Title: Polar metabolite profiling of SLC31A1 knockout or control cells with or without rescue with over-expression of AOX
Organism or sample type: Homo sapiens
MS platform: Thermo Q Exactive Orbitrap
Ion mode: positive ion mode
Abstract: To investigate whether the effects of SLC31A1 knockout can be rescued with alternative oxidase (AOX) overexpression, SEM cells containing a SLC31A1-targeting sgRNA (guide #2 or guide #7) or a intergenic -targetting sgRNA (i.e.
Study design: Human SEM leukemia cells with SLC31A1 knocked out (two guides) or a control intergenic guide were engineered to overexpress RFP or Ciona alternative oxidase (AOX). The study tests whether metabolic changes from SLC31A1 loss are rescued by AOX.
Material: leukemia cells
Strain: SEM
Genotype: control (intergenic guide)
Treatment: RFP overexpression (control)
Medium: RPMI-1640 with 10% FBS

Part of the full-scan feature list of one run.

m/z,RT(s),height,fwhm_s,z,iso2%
182.190,55,9.3e4,61,-,-
766.555,88,2.7e5,6,-,-
884.538,89,2.1e5,9,-,-
385.273,89,1.8e5,11,-,-
909.542,89,1.6e5,8,1,-
339.288,89,1.3e5,9,-,-
834.524,89,6.0e4,6,-,-
860.534,89,5.9e4,8,-,-
862.550,89,5.7e4,9,-,-
387.289,89,4.8e4,6,-,-
771.508,89,3.4e4,6,-,-
943.413,91,2.5e5,9,1,-
885.542,91,2.3e5,9,1,-
886.396,91,2.1e5,6,-,-
577.517,91,2.1e5,9,1,-
887.400,91,2.0e5,6,-,-
603.534,91,1.5e5,12,-,-
876.553,91,1.4e5,12,1,-
605.549,91,1.4e5,13,1,-
930.603,91,1.4e5,8,-,-
100.509,91,1.3e5,7,-,-
810.522,91,1.2e5,8,-,-
932.619,91,1.1e5,5,-,-
732.336,91,1.1e5,7,-,-
929.591,91,6.8e4,5,-,-
280.263,91,6.7e4,6,-,-
869.366,92,3.6e5,7,1,-
691.307,92,2.5e5,9,-,-
684.197,92,2.1e5,15,1,-
676.296,92,1.9e5,9,-,-
625.515,92,1.8e5,9,1,-
721.502,92,1.8e5,15,-,-
901.340,92,1.8e5,7,1,-
672.270,92,1.6e5,12,-,-
90.176,92,1.3e5,18,-,-
81.504,92,1.2e5,18,-,-
646.253,92,1.2e5,9,-,-
878.565,92,1.2e5,9,-,-
84.506,92,1.2e5,22,-,-
628.191,92,1.1e5,12,-,-
637.302,92,1.1e5,7,-,-
536.504,92,1.1e5,12,-,-
87.839,92,9.4e4,6,-,-
449.336,92,9.1e4,13,-,-
863.556,92,9.0e4,9,-,-
865.571,92,8.3e4,7,1,-
100.621,92,6.9e4,6,-,-
776.549,94,3.3e5,10,1,-
190.050,94,3.1e5,15,-,-
882.596,94,3.0e5,10,1,-
446.992,94,1.8e5,4,-,-
658.288,94,1.7e5,12,-,-
692.289,94,1.5e5,4,-,-
774.534,94,1.4e5,9,1,-
84.395,94,1.4e5,9,-,-
371.100,94,1.4e5,7,-,-
554.173,94,1.3e5,10,-,-
702.536,94,1.3e5,9,-,-
870.989,94,1.2e5,9,-,-
738.504,94,1.0e5,12,-,-
80.502,94,9.8e4,15,-,-
85.170,94,9.2e4,9,-,-
371.314,94,8.2e4,24,-,-
693.323,94,7.5e4,6,-,-
85.505,94,6.9e4,12,-,-
338.341,95,2.9e5,7,-,-
336.326,95,1.9e5,18,-,-
279.159,95,1.8e5,25,-,-
89.618,95,1.6e5,10,-,-
85.394,95,1.6e5,9,-,-
466.174,95,1.6e5,10,-,-
520.509,95,1.5e5,10,-,-
92.508,95,1.5e5,7,-,-
846.590,95,1.3e5,7,-,-
728.553,95,1.2e5,31,-,-
690.502,95,1.2e5,19,-,-
818.564,95,1.1e5,13,-,-
88.512,95,1.1e5,10,-,-
83.617,95,9.1e4,22,-,-
297.082,95,7.2e4,6,-,-
449.148,95,6.1e4,9,-,-
780.583,97,3.4e5,34,-,-
716.518,97,3.4e5,15,1,-
742.533,97,3.3e5,13,1,-
89.953,97,3.3e5,12,-,-
87.175,97,3.2e5,15,-,-
84.396,97,3.0e5,12,-,-
678.500,97,2.9e5,15,1,-
90.177,97,2.8e5,15,-,-
457.303,97,2.8e5,12,1,-
742.570,97,2.6e5,18,1,-
444.379,97,2.6e5,15,-,-
884.608,97,2.3e5,10,1,-
209.154,97,2.1e5,36,-,-
722.506,97,2.1e5,13,1,-
329.004,97,2.0e5,27,-,-
864.638,97,1.9e5,25,1,-
352.320,97,1.9e5,13,-,-
470.068,97,1.9e5,18,-,-
738.539,97,1.9e5,13,-,-
